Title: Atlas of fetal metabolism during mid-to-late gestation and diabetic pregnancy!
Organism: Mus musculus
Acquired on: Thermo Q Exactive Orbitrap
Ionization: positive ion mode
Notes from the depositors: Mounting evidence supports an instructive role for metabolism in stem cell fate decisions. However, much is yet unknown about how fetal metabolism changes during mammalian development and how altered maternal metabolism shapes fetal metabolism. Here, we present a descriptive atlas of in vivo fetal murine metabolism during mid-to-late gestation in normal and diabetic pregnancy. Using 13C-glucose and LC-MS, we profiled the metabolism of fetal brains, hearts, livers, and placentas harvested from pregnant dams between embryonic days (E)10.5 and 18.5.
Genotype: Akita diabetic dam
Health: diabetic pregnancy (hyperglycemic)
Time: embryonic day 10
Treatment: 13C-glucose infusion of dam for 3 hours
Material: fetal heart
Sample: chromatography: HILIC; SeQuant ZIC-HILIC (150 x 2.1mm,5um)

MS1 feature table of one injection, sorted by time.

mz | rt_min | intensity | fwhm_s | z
651.107 | 10.42 | 5.4e4 | 17 | -
590.090 | 10.42 | 4.9e4 | 20 | 1
236.052 | 10.42 | 4.3e4 | 14 | -
265.976 | 10.42 | 4.2e4 | 14 | -
277.103 | 10.42 | 3.7e4 | 17 | -
281.954 | 10.42 | 3.3e4 | 14 | -
150.941 | 10.42 | 2.2e4 | 17 | -
382.201 | 10.42 | 2.1e4 | 21 | -
152.092 | 10.42 | 2.0e4 | 24 | -
139.123 | 10.42 | 1.6e4 | 265 | -
755.089 | 10.42 | 1.5e4 | 14 | -
444.031 | 10.42 | 1.4e4 | 17 | -
212.079 | 10.42 | 1.3e4 | 41 | -
342.202 | 10.42 | 1.2e4 | 20 | -
213.036 | 10.42 | 1.1e4 | 14 | -
191.958 | 10.42 | 1.1e4 | 14 | -
197.017 | 10.42 | 8.7e3 | 83 | -
167.107 | 10.42 | 6.8e3 | 388 | -
150.027 | 10.42 | 6.5e3 | 34 | -
129.066 | 10.42 | 6.2e3 | 76 | -
288.196 | 10.42 | 5.9e3 | 56 | -
188.092 | 10.42 | 5.4e3 | 329 | -
159.124 | 10.42 | 4.7e3 | 21 | -
733.109 | 10.47 | 6.0e4 | 14 | 1
308.091 | 10.47 | 2.9e4 | 37 | -
284.970 | 10.47 | 2.3e4 | 13 | -
273.948 | 10.47 | 2.0e4 | 17 | -
289.926 | 10.47 | 1.9e4 | 20 | -
612.127 | 10.47 | 1.7e4 | 14 | -
330.953 | 10.47 | 1.1e4 | 17 | -
212.070 | 10.47 | 1.0e4 | 38 | -
186.124 | 10.47 | 9.6e3 | 398 | -
215.103 | 10.47 | 8.5e3 | 44 | -
142.123 | 10.47 | 6.6e3 | 402 | -
238.092 | 10.47 | 6.2e3 | 27 | -
232.118 | 10.47 | 6.1e3 | 72 | -
184.181 | 10.47 | 5.9e3 | 79 | -
262.238 | 10.47 | 5.6e3 | 308 | -
83.061 | 10.47 | 5.5e3 | 79 | -
137.081 | 10.47 | 5.3e3 | 76 | -
